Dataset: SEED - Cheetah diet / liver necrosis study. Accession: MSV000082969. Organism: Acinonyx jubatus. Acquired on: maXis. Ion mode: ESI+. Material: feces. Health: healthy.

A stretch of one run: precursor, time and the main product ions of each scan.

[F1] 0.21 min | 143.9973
vs >50%:
84.9601
s 15-50%:
84.0813 86.0981
m 4-15%:
102.9708
w <4%:
72.0837 86.9933 99.0301 110.0695 113.0307 120.9789

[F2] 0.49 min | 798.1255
vs >50%:
160.0762 177.1032
m 4-15%:
161.0795 178.1045 622.0303
w <4%:
132.0457 132.0824 210.0502

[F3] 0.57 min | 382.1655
vs >50%:
184.0282 202.0389
s 15-50%:
220.0480 283.0959
m 4-15%:
138.0230 141.1057 156.0330 174.0408 185.0331 203.0517 301.1128
w <4%:
84.9626 124.0899 130.0848 136.0764 186.0891 192.0620 255.1080 256.1108

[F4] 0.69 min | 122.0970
vs >50%:
103.0550 105.0702
s 15-50%:
77.0392 79.0551 105.0444
m 4-15%:
80.0572 95.0483 104.0591 106.0483 106.0727
w <4%:
78.0444

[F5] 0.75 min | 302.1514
vs >50%:
243.1130
s 15-50%:
148.0754 244.1169
m 4-15%:
84.0797 129.0995 130.0672 132.0792 138.0922 143.1178 176.0747 180.0802 182.0974 197.1076 199.1281 225.1010 226.0848 245.1224 302.1518
w <4%:
86.0983 149.0785 157.0784 187.1201

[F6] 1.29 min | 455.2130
vs >50%:
195.0764 223.0714
s 15-50%:
224.0756
m 4-15%:
116.0727 122.0610 232.1450 322.1434

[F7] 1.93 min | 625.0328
vs >50%:
622.0289
s 15-50%:
623.0316
m 4-15%:
540.0056
w <4%:
331.9532 393.9707 413.9781 415.9744 455.9883 475.9925 477.9890 541.0095 558.0173

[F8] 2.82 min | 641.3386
vs >50%:
261.1234
s 15-50%:
206.1178 216.0999 235.1453 262.1263 602.0247
m 4-15%:
72.0834 127.0863 128.0887 136.0773 200.1285 202.0907 207.1181 217.1143 217.1560 227.1702 233.1271 234.1128 244.0969 256.1646 263.1346 329.1785 360.1902 361.1902 415.1814 470.2220 477.2635
w <4%:
235.1173

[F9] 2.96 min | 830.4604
vs >50%:
215.1385 412.2200 511.2891 529.2989 616.3296 830.4609
s 15-50%:
212.1040 299.1337 302.1690 311.1712 317.1483 329.1817 398.2029 416.2162 430.2276 501.3032 512.2910 530.3013 580.3088 581.3046 598.3171 599.3094 617.3357
m 4-15%:
216.0962 365.2162 383.2285 413.2249 499.2518

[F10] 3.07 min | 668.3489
vs >50%:
622.0262
m 4-15%:
70.0659 143.1194 171.1129 183.1504 189.0915 201.1207 213.0868 286.1391 340.1465 343.6808 383.1896 384.1913 513.2692 525.7948 526.2790 540.0069 553.2839 583.2990 623.0349
w <4%:
477.9946 558.0187

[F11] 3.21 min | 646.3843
vs >50%:
199.1814 227.1752
s 15-50%:
86.0970 187.0713 187.1440 197.1280 203.1025 205.0811 215.1389 231.0980 306.1294 340.2591 401.2071 419.2128 441.3058
m 4-15%:
200.1852 216.1422 228.1781 288.1194 307.1335 310.2130 326.1719 328.2218 344.1816 423.2980 439.2554 552.3370 627.3721

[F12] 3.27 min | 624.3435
vs >50%:
622.0285
m 4-15%:
477.9898 540.0061
w <4%:
331.9551 393.9722 413.9784 415.9727 455.9878 475.9919 541.0089 558.0162

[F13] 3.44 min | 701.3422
vs >50%:
293.0959
s 15-50%:
104.0530 159.0589 220.1331 248.1291 267.1154 294.1005 406.1786
m 4-15%:
86.0970 136.0758 162.0555 189.0684 201.0693 215.1399 217.1164 225.1597 245.1867 247.1430 248.0757 249.1319 268.1202 275.1412 276.0678 295.0931 302.1547 407.1792 537.2740 555.2847

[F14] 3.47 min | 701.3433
vs >50%:
293.0961
s 15-50%:
86.0970 104.0537 159.0589 220.1319 245.1868 248.1294 267.1170 294.0981 406.1808 644.0070
m 4-15%:
136.0726 162.0545 187.1077 189.0692 201.0848 215.1409 221.1331 225.1572 229.1541 248.0768 249.1326 271.1635 275.1394 276.0668 302.1569 537.2736 622.0331

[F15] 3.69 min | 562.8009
vs >50%:
215.1394
s 15-50%:
214.1189 216.1423
m 4-15%:
70.0662 172.0734 183.1502 186.1216 199.0727 211.1434 217.0851 241.0958 371.1223
w <4%:
120.0806 127.0490 159.0914 187.1280 197.1290 226.1198 259.1051 298.1414 313.1089 313.1910 325.1147 388.1450 430.1853 452.1772 469.2029 539.2018

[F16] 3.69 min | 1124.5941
vs >50%:
215.1398 425.2765 683.2985 700.3281 1124.5950
s 15-50%:
641.3557 684.3029 701.3277 910.4653 911.4601
m 4-15%:
214.1190 313.1902 385.1852 424.2513 426.2758 487.2155 529.2674 539.2114 584.2284 601.2561 648.2588 655.2953 666.2863 667.2816 682.3040 702.3458 768.3934 893.4516

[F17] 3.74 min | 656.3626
vs >50%:
215.1397
m 4-15%:
70.0661 86.0961 129.0668 129.1022 155.0816 169.1333 172.1109 183.0788 187.0735 195.1136 200.0995 216.1435 229.1516 230.1086 284.0905 298.1787 302.1017 326.2148 328.2216 386.1730 483.1867 484.1648 485.1656 597.3871 602.0204 622.0167 647.8646

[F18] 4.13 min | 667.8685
vs >50%:
229.1543 622.0324
m 4-15%:
157.0972 183.1495 230.1557 271.1405 407.2682 601.2314 623.0256

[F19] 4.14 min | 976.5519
vs >50%:
532.2761
s 15-50%:
533.2792
m 4-15%:
233.1671 261.1585 332.1980 333.1959 435.2250 534.2812 542.3346 976.5560
w <4%:
283.1729 417.2337 429.2526 445.2747 556.3140 645.3456

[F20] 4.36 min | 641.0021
vs >50%:
526.2590
s 15-50%:
544.2646 602.0288 622.0449
m 4-15%:
248.1390 464.2738 517.9956 520.2335 527.2583 528.2632 538.2545 539.2607 582.0172

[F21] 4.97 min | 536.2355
vs >50%:
536.2393
m 4-15%:
463.2333 464.2392 479.1573 518.2229 533.3332

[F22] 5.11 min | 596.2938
vs >50%:
596.2928
s 15-50%:
594.2766
m 4-15%:
578.2789
w <4%:
526.3029 561.2985 576.2680 579.2631 594.1848

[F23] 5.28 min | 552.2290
vs >50%:
413.2365 493.1990 511.2010 529.2152
s 15-50%:
395.2248 414.2442 431.2470 494.2010 512.2062 530.2167
m 4-15%:
107.0833 163.1463 166.0858 215.1821 396.2268 397.2650 411.2101 413.1890 429.2337 432.2501 449.2552 495.1874 513.2071 531.2251 547.2264

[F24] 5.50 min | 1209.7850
vs >50%:
819.5089 820.5126
s 15-50%:
821.5163
m 4-15%:
817.4965 818.4958 822.5242
w <4%:
413.2671 435.2428 823.4899

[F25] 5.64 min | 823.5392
vs >50%:
821.5231 823.5359
s 15-50%:
429.2436 431.2412 435.2477 447.2449 465.2559 624.8732 625.3759
m 4-15%:
355.2680 373.2725 413.2658 430.2435 432.2468 436.2522 449.2522 466.2578 467.2624 608.3739 624.3642 625.8773 626.3731 632.3586 787.5114 805.5268 806.5334 819.4982 820.5161

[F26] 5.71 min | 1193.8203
vs >50%:
413.2673
s 15-50%:
414.2705
m 4-15%:
411.2512 803.5433 804.5474
w <4%:
412.2556 415.2736 431.2773 605.3975 605.8979 801.5247 805.5486

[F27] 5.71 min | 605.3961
vs >50%:
400.2458 409.2503 426.2540
s 15-50%:
309.2586 355.2645 400.7478 401.2519 408.2438 408.7443 409.7522 410.2556 417.2476 418.2546 418.7562 426.7540 427.2156 445.2284
m 4-15%:
310.2619 325.2533 371.2587 373.2750 392.2478 392.7514 401.7533 417.7496 427.2552 446.2306 447.2422

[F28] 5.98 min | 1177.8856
vs >50%:
357.2797
s 15-50%:
358.2830 375.2900 785.5927
m 4-15%:
339.2692 376.2933 786.5961
w <4%:
340.2724 359.2862 393.3008 767.5823 768.5854 787.6003

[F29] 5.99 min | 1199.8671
vs >50%:
415.2827
s 15-50%:
416.2861 807.5742
m 4-15%:
413.2668 433.2926 808.5782
w <4%:
357.2807 358.2823 414.2710 417.2892 434.2971 608.4194 608.9209 809.5812

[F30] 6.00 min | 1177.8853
vs >50%:
357.2796
s 15-50%:
358.2828 375.2899
m 4-15%:
339.2690 376.2935 785.5922 786.5957
w <4%:
340.2724 355.2643 359.2859 373.2744 393.3000 767.5822 768.5864 783.5769 787.6000

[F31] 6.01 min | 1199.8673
vs >50%:
415.2827
s 15-50%:
413.2669 416.2860 807.5741
m 4-15%:
414.2709 417.2890 433.2931 808.5781
w <4%:
357.2799 358.2852 434.2968 608.4172 608.9191 805.5577 809.5795

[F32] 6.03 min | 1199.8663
vs >50%:
413.2668 415.2823
s 15-50%:
414.2701 416.2864 807.5737
m 4-15%:
433.2931 808.5779
w <4%:
357.2783 417.2891 434.2966 608.4180 608.9197 805.5566 806.5609 809.5802

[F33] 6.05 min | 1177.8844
vs >50%:
357.2793
s 15-50%:
358.2832 375.2899
m 4-15%:
339.2700 355.2649 373.2739 376.2936 785.5905 786.5946
w <4%:
321.2619 340.2733 356.2677 359.2865 374.2773 393.2992 765.5656 767.5815 783.5767 784.5812 787.6010

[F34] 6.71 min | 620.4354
vs >50%:
540.0068
s 15-50%:
393.9708 455.9879 475.9940 477.9899 558.0159
m 4-15%:
269.9373 289.9460 331.9532 351.9602 413.9774 415.9739 457.9862 478.9891 541.0065
w <4%:
274.9343 287.9492 290.9269 291.9381 311.9474 329.9590 333.9502 352.9446 353.9550 373.9631 395.9691 416.9565 559.0199

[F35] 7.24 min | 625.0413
vs >50%:
622.0292
s 15-50%:
623.0319
m 4-15%:
477.9904 540.0064
w <4%:
331.9552 393.9721 413.9758 415.9737 455.9885 475.9927 541.0095 558.0190

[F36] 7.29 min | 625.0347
vs >50%:
622.0285
s 15-50%:
623.0314
m 4-15%:
477.9908 540.0063
w <4%:
331.9531 393.9707 413.9789 415.9728 455.9886 475.9932 541.0087 558.0146

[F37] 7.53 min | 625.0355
vs >50%:
622.0287
s 15-50%:
623.0322
m 4-15%:
477.9904 540.0071
w <4%:
331.9562 393.9724 413.9778 415.9728 455.9884 475.9949 541.0093 558.0177

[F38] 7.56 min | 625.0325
vs >50%:
622.0290
s 15-50%:
623.0327
m 4-15%:
477.9893 540.0066
w <4%:
331.9545 351.9616 393.9702 413.9787 415.9716 455.9869 475.9959 541.0071 558.0169

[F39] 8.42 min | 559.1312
vs >50%:
559.1309
s 15-50%:
357.0673
m 4-15%:
223.0615 225.0493 227.0409 268.9964 283.0487 287.0047 299.0646 301.0606 355.0708 356.0687
w <4%:
184.8881 224.0661 226.0473 266.9980 268.0030 281.0512 285.0167 286.0099 288.0144 300.0618 305.0164 342.0227 358.0647 373.0824

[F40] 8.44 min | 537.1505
vs >50%:
223.0644 355.0710
s 15-50%:
225.0437 267.0001 285.0084 299.0636 356.0745 371.1006
m 4-15%:
73.0474 91.0576 224.0651 226.0500 256.2618 268.0050 268.9829 281.0508 282.2797 286.0124 287.0075 300.0617 301.0586 339.0464 357.0656 358.0725 359.0314 363.1757 373.0920 497.2776

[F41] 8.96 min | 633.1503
vs >50%:
633.1503
s 15-50%:
357.0683
m 4-15%:
223.0667 224.0664 225.0563 287.0071 299.0660 301.0587 355.0709 356.0711 358.0707 361.0270 373.0976
w <4%:
227.0397 266.9991 268.0000 268.9966 281.0514 282.0562 283.0548 285.0067 300.0611 359.0329 360.0225 372.1006 374.1009 430.0885 431.0872

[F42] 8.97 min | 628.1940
vs >50%:
355.0704
s 15-50%:
223.0642 225.0435 281.0526 285.0101 299.0622 356.0706 357.0677 359.0283 371.1008
m 4-15%:
73.0470 149.0451 207.0335 224.0655 226.0463 266.9993 268.0005 286.0114 297.0835 300.0638 301.0616 341.0180 360.0294 361.0299 372.1007 373.0939 429.0908 625.0384

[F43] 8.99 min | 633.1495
vs >50%:
633.1495
s 15-50%:
355.0719 357.0668
m 4-15%:
223.0632 224.0645 225.0462 225.0584 227.0402 281.0549 285.0107 287.0060 299.0623 301.0634 356.0712 358.0669 361.0305 373.0949
w <4%:
149.0457 226.0439 267.0006 268.9996 283.0514 286.0076 297.0816 300.0595 359.0293 359.0673 371.0969

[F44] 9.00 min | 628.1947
vs >50%:
355.0700
s 15-50%:
223.0637 225.0444 266.9990 281.0529 285.0111 299.0618 356.0696 357.0669 359.0288 371.1002
m 4-15%:
73.0477 149.0453 167.0554 224.0647 282.0508 283.0479 286.0088 287.0060 300.0648 301.0603 341.0176 358.0681 360.0288 372.1032 373.0932 429.0883 625.0336

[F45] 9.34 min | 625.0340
vs >50%:
622.0288
s 15-50%:
623.0316
m 4-15%:
477.9905 540.0058
w <4%:
331.9539 351.9599 393.9713 413.9783 415.9720 455.9884 475.9952 541.0081 558.0181

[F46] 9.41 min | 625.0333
vs >50%:
622.0285
s 15-50%:
623.0320
m 4-15%:
540.0066
w <4%:
331.9539 393.9710 413.9759 415.9729 455.9884 475.9949 477.9901 541.0076 558.0169

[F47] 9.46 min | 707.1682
vs >50%:
707.1687
m 4-15%:
223.0650 225.0562 355.0710 356.0683 357.0687 361.0290
w <4%:
167.0550 226.0456 267.0025 267.9998 281.0490 282.0482 285.0173 286.0116 287.0076 299.0670 300.0600 301.0622 343.0192 358.0696 359.0313 360.0225 371.1068 372.1034 373.0949 374.0964 431.0863

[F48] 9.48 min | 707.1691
vs >50%:
707.1683
m 4-15%:
223.0647 299.0619 301.0601 355.0718 356.0714 357.0686
w <4%:
149.0456 224.0657 225.0530 266.9975 281.0499 283.0503 285.0102 286.0084 287.0073 300.0622 342.0167 343.0190 358.0677 359.0277 360.0293 361.0203 371.0982 372.0962 373.0995 430.0908 431.0840

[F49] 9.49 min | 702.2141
vs >50%:
355.0699
s 15-50%:
223.0641 225.0433 285.0091 299.0644 356.0712 357.0683 359.0288 371.1013 429.0867
m 4-15%:
73.0458 147.0659 149.0433 207.0345 224.0619 267.0011 281.0521 297.0821 300.0629 301.0596 341.0165 342.0179 360.0288 361.0271 372.0997 373.0987 430.0902 445.1198

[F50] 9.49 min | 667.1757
vs >50%:
341.0162 359.0295
s 15-50%:
147.0667 167.0547 221.0851 225.0424 239.0943 285.0108 299.0609 311.2921 342.0181 343.0112 355.0697 360.0301 429.0877 430.0882
m 4-15%:
73.0477 149.0453 168.0576 169.0531 207.0324 226.0434 267.0016 281.0503 284.8154 356.0750 361.0286 362.0254

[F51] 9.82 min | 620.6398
vs >50%:
540.0062
s 15-50%:
393.9704 455.9880 475.9942 477.9894 558.0173
m 4-15%:
289.9422 290.9264 291.9384 331.9540 351.9574 373.9658 413.9785 415.9728 457.9838 478.9845 541.0068
w <4%:
269.9392 311.9473 329.9586 333.9489 349.9625 352.9452 353.9548 391.9729 395.9690 411.9826 416.9614
